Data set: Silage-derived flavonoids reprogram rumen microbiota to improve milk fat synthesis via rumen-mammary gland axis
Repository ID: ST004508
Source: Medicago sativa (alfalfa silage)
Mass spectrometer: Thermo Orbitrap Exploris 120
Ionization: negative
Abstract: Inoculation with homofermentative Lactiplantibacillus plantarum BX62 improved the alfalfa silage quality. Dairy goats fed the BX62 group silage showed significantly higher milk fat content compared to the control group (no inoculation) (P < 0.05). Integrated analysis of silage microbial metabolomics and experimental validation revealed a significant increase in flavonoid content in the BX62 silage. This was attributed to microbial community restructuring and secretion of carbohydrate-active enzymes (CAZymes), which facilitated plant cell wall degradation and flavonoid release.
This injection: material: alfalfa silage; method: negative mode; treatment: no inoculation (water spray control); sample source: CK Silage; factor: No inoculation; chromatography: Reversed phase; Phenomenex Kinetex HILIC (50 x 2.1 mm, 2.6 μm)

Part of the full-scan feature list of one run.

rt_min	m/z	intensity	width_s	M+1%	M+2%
2.91	350.1625	7.6e6	6	18	-
2.91	419.2055	3.6e6	3	26	-
2.91	137.0127	3.3e6	1	-	-
2.91	417.1172	2.2e6	3	30	-
2.91	592.2370	1.9e6	2	-	-
2.91	137.0366	1.9e6	3	-	-
2.91	358.1967	1.3e6	5	-	-
2.91	540.1954	1.1e6	3	-	-
2.91	705.2384	1.1e6	3	-	-
2.91	237.0756	9.6e5	3	-	-
2.92	585.1955	7.5e6	3	33	8
2.92	695.2541	6.7e6	4	37	10
2.92	233.1384	5.7e6	4	16	-
2.92	325.0915	5.5e6	5	-	-
2.92	244.1180	3.0e6	4	-	-
2.92	669.1992	3.0e6	4	34	-
2.92	492.1970	2.8e6	3	30	-
2.92	191.0342	1.9e6	3	-	-
2.92	327.1548	1.8e6	4	-	-
2.92	277.1641	1.7e6	5	-	-
2.92	355.0782	1.3e6	3	-	-
2.92	663.2843	1.1e6	5	-	-
2.92	723.2261	1.0e6	2	48	-
2.92	567.1336	6.7e6	3	25	-
2.92	554.1755	1.5e6	6	-	-
2.92	621.1764	1.3e6	3	-	-
2.92	555.1839	1.2e6	4	-	-
2.92	302.1229	1.2e6	4	-	-
2.92	267.0864	1.1e6	4	-	-
2.92	359.1233	1.1e6	3	-	-
2.92	556.1900	1.0e6	3	-	-
2.92	505.1810	1.0e6	5	-	-
2.92	269.1493	1.0e6	8	-	-
2.93	527.1535	5.0e6	3	37	73
2.93	510.1862	1.2e6	4	-	-
2.93	452.1179	1.1e6	3	-	-
2.93	313.1068	5.5e6	3	-	-
2.93	307.0843	5.0e6	6	12	-
2.93	425.0990	5.0e6	3	24	22
2.93	343.1169	4.4e6	3	23	-
2.93	241.1070	2.9e6	3	-	-
2.93	213.1121	2.6e6	3	-	-
2.93	325.1061	2.3e6	3	-	-
2.93	707.1802	2.2e6	3	30	-
2.93	667.1488	2.1e6	3	29	-
2.93	527.1285	1.9e6	5	-	-
2.93	403.1590	1.2e6	6	-	-
2.93	433.1694	1.1e6	6	-	-
2.93	327.1435	1.0e6	6	-	-
2.93	250.9764	1.0e6	4	-	-
2.93	197.1175	9.8e5	3	-	-
2.93	779.2518	9.7e5	3	-	-
2.93	301.1069	9.7e5	4	-	-
2.94	337.0915	5.2e6	4	15	-
2.94	679.2129	4.2e6	4	44	-
2.94	615.2072	3.1e6	6	36	-
2.94	688.1622	1.5e6	3	78	-
2.94	479.1532	1.2e6	3	-	-
2.94	763.2056	1.2e6	3	-	-
2.94	681.6558	1.1e6	3	-	-
2.94	380.1922	1.1e6	3	-	-
2.94	386.1800	1.1e6	4	-	-
2.95	1033.7075	3.2e6	2	40	-
2.95	371.2170	2.9e6	3	17	-
2.95	626.2215	2.6e6	3	-	-
2.95	378.1585	2.0e6	4	-	-
2.95	403.1012	1.8e6	4	-	-
2.95	365.1812	1.5e6	3	-	-
2.95	364.1419	1.4e6	4	-	-
2.95	218.0811	1.2e6	5	-	-
2.95	739.2568	1.1e6	3	-	-
2.95	601.2271	3.4e6	4	-	-
2.95	377.1588	3.0e6	4	-	-
2.95	639.1172	2.8e6	4	-	-
2.95	696.1586	2.2e6	3	61	-
2.95	373.1271	1.9e6	5	-	-
2.95	275.1484	1.7e6	7	-	-
2.95	236.9485	1.4e6	5	-	-
2.95	230.1388	1.3e6	5	-	-
2.95	553.2059	1.3e6	3	-	-
2.96	537.1229	6.6e6	5	29	-
2.96	687.2758	5.8e6	3	40	14
2.96	247.1175	4.3e6	5	-	-
2.96	415.1014	2.2e6	3	-	-
2.96	535.2184	1.9e6	2	-	-
2.96	359.1117	1.6e6	3	-	-
2.96	935.2791	1.5e6	3	43	-
2.97	461.1070	4.7e6	3	28	-
2.97	634.2858	2.7e6	3	37	-
2.97	681.2310	2.7e6	4	-	-
2.97	427.1127	2.2e6	5	-	-
2.97	628.2376	2.1e6	3	-	-
2.97	493.1153	1.7e6	4	-	-
2.97	682.1665	1.1e6	7	-	-
2.97	543.1235	1.0e6	6	-	-
2.97	663.2207	9.9e5	5	-	-
2.97	435.1641	9.8e5	2	-	-
2.97	396.1046	9.5e5	3	-	-
2.97	1018.2008	3.3e6	4	88	-
2.97	195.0290	3.1e6	3	-	-
